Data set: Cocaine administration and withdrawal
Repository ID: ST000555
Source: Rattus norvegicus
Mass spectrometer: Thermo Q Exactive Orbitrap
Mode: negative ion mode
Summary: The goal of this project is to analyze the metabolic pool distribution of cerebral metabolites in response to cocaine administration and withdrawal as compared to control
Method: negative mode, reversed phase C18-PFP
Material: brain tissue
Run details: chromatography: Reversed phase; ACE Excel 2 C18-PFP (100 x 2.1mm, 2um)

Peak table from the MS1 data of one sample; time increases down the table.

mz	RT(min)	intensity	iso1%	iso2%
325.4	6.05	2.5e4	-	-
129.0	6.05	1.7e4	-	-
690.7	6.05	1.5e4	-	-
920.4	6.05	1.2e4	-	-
961.1	6.05	8.6e3	-	-
994.6	6.05	7.8e3	-	-
795.2	6.05	7.6e3	-	-
644.8	6.05	7.4e3	-	-
109.0	6.05	6.0e3	-	-
261.2	6.05	5.7e3	-	-
820.5	6.05	5.7e3	-	-
956.1	6.05	2.8e4	-	-
807.7	6.05	2.0e4	-	-
929.4	6.05	1.7e4	-	-
931.5	6.05	1.6e4	-	-
989.8	6.05	1.6e4	-	-
871.4	6.05	1.5e4	-	-
297.4	6.05	9.7e3	-	-
932.9	6.05	9.7e3	-	-
373.4	6.05	9.0e3	-	-
865.3	6.05	8.1e3	-	-
329.4	6.06	2.9e4	-	-
343.3	6.06	9.1e3	-	-
988.4	6.06	7.6e3	-	-
985.1	6.06	7.4e3	-	-
298.4	6.06	6.7e3	-	-
563.7	6.06	5.7e3	-	-
846.1	6.07	1.7e4	-	-
941.1	6.07	1.7e4	-	-
934.2	6.07	1.5e4	-	-
994.1	6.07	1.2e4	-	-
990.0	6.07	1.2e4	-	-
783.7	6.07	1.2e4	-	-
996.3	6.07	9.5e3	-	-
922.2	6.07	9.0e3	-	-
781.8	6.07	7.4e3	-	-
816.3	6.07	6.7e3	-	-
687.2	6.07	6.4e3	-	-
953.4	6.08	1.5e4	-	-
267.3	6.08	1.3e4	-	-
905.5	6.08	9.5e3	-	-
805.6	6.08	7.8e3	-	-
981.7	6.08	7.2e3	-	-
853.2	6.08	7.2e3	-	-
757.5	6.08	6.3e3	-	-
406.5	6.08	6.1e3	-	-
915.3	6.09	2.2e4	-	-
977.8	6.09	1.5e4	-	-
821.5	6.09	1.4e4	-	-
914.2	6.09	1.3e4	-	-
635.8	6.09	1.3e4	-	-
622.9	6.09	1.2e4	44	-
704.5	6.09	8.4e3	-	-
829.1	6.09	8.0e3	-	-
986.7	6.09	7.8e3	-	-
707.4	6.09	7.8e3	-	-
839.6	6.09	7.5e3	-	-
527.6	6.09	6.9e3	40	-
732.1	6.09	6.2e3	-	-
664.9	6.09	3.8e4	-	-
942.1	6.09	2.1e4	-	-
661.7	6.09	2.0e4	-	-
837.3	6.09	1.6e4	-	-
961.6	6.09	1.5e4	-	-
918.8	6.09	1.3e4	-	-
968.2	6.09	1.0e4	-	-
921.5	6.09	1.0e4	-	-
975.1	6.09	1.0e4	-	-
784.7	6.09	9.5e3	-	-
676.9	6.09	8.2e3	-	-
269.3	6.09	6.7e3	-	-
620.0	6.09	6.6e3	-	-
652.7	6.09	6.5e3	-	-
413.4	6.09	5.9e3	-	-
916.1	6.10	3.6e4	-	-
886.1	6.10	3.4e4	-	-
392.7	6.10	2.0e4	-	-
823.5	6.10	1.8e4	-	-
782.6	6.10	1.4e4	-	-
819.6	6.10	1.2e4	-	-
881.3	6.10	1.1e4	-	-
728.8	6.10	1.1e4	-	-
740.6	6.10	1.1e4	-	-
990.9	6.10	8.5e3	-	-
813.8	6.10	8.0e3	-	-
703.9	6.10	7.9e3	-	-
416.3	6.10	5.9e3	-	-
929.0	6.11	1.7e4	-	-
518.6	6.11	1.5e4	-	-
391.6	6.11	1.3e4	-	-
742.7	6.11	1.2e4	-	-
689.7	6.11	1.1e4	-	-
772.1	6.11	1.0e4	-	-
762.5	6.11	1.0e4	69	-
640.3	6.11	9.3e3	-	-
963.0	6.11	8.9e3	84	-
606.6	6.11	8.1e3	-	-
443.3	6.11	6.8e3	-	-
714.1	6.11	6.3e3	-	-
535.7	6.11	6.2e3	-	-
